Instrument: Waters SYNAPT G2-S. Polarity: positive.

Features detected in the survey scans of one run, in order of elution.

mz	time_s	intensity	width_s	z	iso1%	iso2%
556.026	297	3.6e2	4	-	-	-
474.529	298	3.9e2	1	-	-	-
500.031	298	5.8e2	4	-	-	-
551.034	298	3.6e2	1	-	-	-
498.032	299	5.9e2	2	-	-	-
656.035	299	4.2e2	2	-	-	-
1196.009	299	3.6e2	2	-	-	-
1192.032	299	4.1e2	1	-	-	-
554.035	299	4.0e2	1	-	-	-
336.035	300	5.4e2	2	-	-	-
714.018	301	5.0e2	2	-	-	-
471.531	301	4.6e2	1	-	-	-
662.018	301	4.0e2	1	-	-	-
1194.023	302	4.1e2	2	-	-	-
445.032	302	5.9e2	1	-	-	-
610.023	302	3.7e2	1	-	-	-
603.034	302	6.2e2	2	-	-	-
505.025	302	3.9e2	4	-	-	-
342.027	302	3.5e2	2	-	-	-
716.032	302	3.5e2	2	-	-	-
717.023	303	5.3e2	8	-	-	-
472.530	303	3.6e2	4	-	-	-
1194.034	303	5.8e2	3	-	-	-
498.030	303	3.6e2	4	-	-	-
716.021	303	6.4e2	5	-	-	-
714.031	305	5.4e2	1	-	-	-
710.037	305	3.7e2	4	-	-	-
715.028	306	7.4e2	2	-	-	-
609.028	306	6.2e2	4	-	-	-
608.026	306	4.3e2	2	-	-	-
1194.023	306	3.9e2	5	-	-	-
658.037	307	5.5e2	1	-	-	-
717.029	307	3.8e2	1	-	-	-
709.040	307	3.7e2	1	-	-	-
1192.029	307	5.3e2	5	1	31	-
556.024	309	3.6e2	2	-	-	-
450.025	310	4.6e2	2	-	-	-
716.024	310	4.4e2	4	-	-	-
395.027	310	3.7e2	5	-	-	-
552.024	311	4.9e2	2	-	-	-
450.021	311	4.2e2	1	-	-	-
553.034	311	3.7e2	1	-	-	-
609.024	312	6.0e2	3	-	-	-
472.531	312	4.3e2	5	-	-	-
473.528	312	4.1e2	1	-	-	-
662.029	313	3.6e2	2	-	-	-
553.029	313	5.7e2	2	-	-	-
709.036	314	4.1e2	7	-	-	-
660.030	314	6.6e2	4	-	-	-
1194.028	314	5.1e2	3	-	-	-
447.030	314	4.8e2	3	-	-	-
554.032	315	5.9e2	2	-	-	-
1196.023	315	4.3e2	5	-	-	-
471.531	315	4.3e2	4	-	-	-
1194.041	315	3.7e2	3	-	-	-
658.032	316	7.2e2	3	-	-	-
498.033	316	3.5e2	4	-	-	-
608.027	318	4.8e2	3	-	-	-
656.038	318	3.9e2	3	-	-	-
609.020	318	5.1e2	2	-	-	-
717.022	318	6.0e2	6	-	-	-
340.031	319	6.4e2	1	-	-	-
553.030	319	3.9e2	3	-	-	-
505.021	319	3.9e2	3	-	-	-
1198.031	319	3.7e2	3	-	-	-
447.027	319	5.5e2	2	-	-	-
606.027	319	5.5e2	4	-	-	-
150.106	320	4.0e2	3	-	-	-
471.531	321	4.3e2	5	-	-	-
473.532	321	3.8e2	2	-	-	-
660.023	321	5.2e2	4	-	-	-
710.034	321	4.7e2	9	-	-	-
603.035	322	6.3e2	2	-	-	-
472.529	322	5.9e2	1	-	-	-
500.029	322	4.1e2	3	-	-	-
709.030	323	4.3e2	4	-	-	-
604.036	323	4.1e2	1	-	-	-
447.030	323	5.2e2	2	-	-	-
658.032	323	7.2e2	8	-	-	-
550.032	323	6.0e2	1	-	-	-
498.033	323	4.8e2	4	-	-	-
717.028	325	3.9e2	1	-	-	-
656.036	325	4.0e2	2	-	-	-
662.026	325	5.3e2	3	-	-	-
604.034	325	4.8e2	1	-	-	-
500.029	325	5.0e2	2	-	-	-
553.027	325	4.4e2	1	-	-	-
717.021	326	7.1e2	3	-	-	-
556.025	326	5.6e2	1	-	-	-
395.029	326	4.3e2	2	-	-	-
473.529	326	5.5e2	2	-	-	-
606.035	326	4.2e2	2	-	-	-
709.043	326	3.9e2	1	-	-	-
503.019	327	5.9e2	1	-	-	-
550.037	327	5.1e2	4	-	-	-
662.018	327	4.7e2	1	-	-	-
658.038	327	4.6e2	2	-	-	-
716.023	327	5.7e2	5	-	-	-
606.030	328	7.2e2	7	-	-	-
1194.025	328	4.8e2	4	1	45	-
